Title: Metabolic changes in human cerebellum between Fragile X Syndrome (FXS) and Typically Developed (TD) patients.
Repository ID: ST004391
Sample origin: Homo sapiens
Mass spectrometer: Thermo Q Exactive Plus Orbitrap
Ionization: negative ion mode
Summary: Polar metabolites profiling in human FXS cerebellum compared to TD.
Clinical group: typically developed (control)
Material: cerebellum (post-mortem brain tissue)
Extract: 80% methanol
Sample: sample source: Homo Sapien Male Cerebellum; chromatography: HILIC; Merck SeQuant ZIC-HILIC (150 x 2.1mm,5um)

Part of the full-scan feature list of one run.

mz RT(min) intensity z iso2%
174.977 6.52 2.9e4 - -
242.104 6.52 2.8e4 - -
146.024 6.54 2.3e5 - -
206.046 6.54 4.7e4 - -
114.055 6.54 3.9e4 - -
215.103 6.54 2.8e4 - -
234.872 6.56 1.1e5 - -
160.948 6.56 4.9e4 - -
133.991 6.59 2.4e5 - -
143.915 6.59 1.4e5 - -
116.923 6.59 3.7e4 - -
122.966 6.59 3.2e4 - -
199.097 6.59 2.9e4 - -
118.926 6.61 1.5e5 - -
138.909 6.61 5.5e4 - -
156.920 6.61 3.8e4 - -
194.876 6.64 2.6e4 - -
100.984 6.66 1.5e5 - -
137.060 6.66 3.9e4 - -
231.976 6.68 4.0e4 - -
183.967 6.68 2.9e4 - -
121.028 6.71 2.4e5 - -
115.039 6.71 1.6e5 - -
285.039 6.71 6.2e4 - -
199.033 6.71 2.8e4 - -
114.933 6.73 2.3e5 - -
120.065 6.73 1.8e5 - -
101.060 6.73 1.6e5 - -
115.920 6.73 1.2e5 - -
355.188 6.73 2.8e4 - -
84.008 6.76 2.1e5 - -
100.932 6.76 1.7e5 - -
213.981 6.76 4.3e4 - -
132.922 6.76 3.2e4 - -
122.024 6.76 3.2e4 - -
218.022 6.78 1.1e5 - -
242.041 6.78 7.1e4 - -
187.108 6.78 6.4e4 - -
111.044 6.78 3.5e4 - -
269.024 6.78 3.2e4 - -
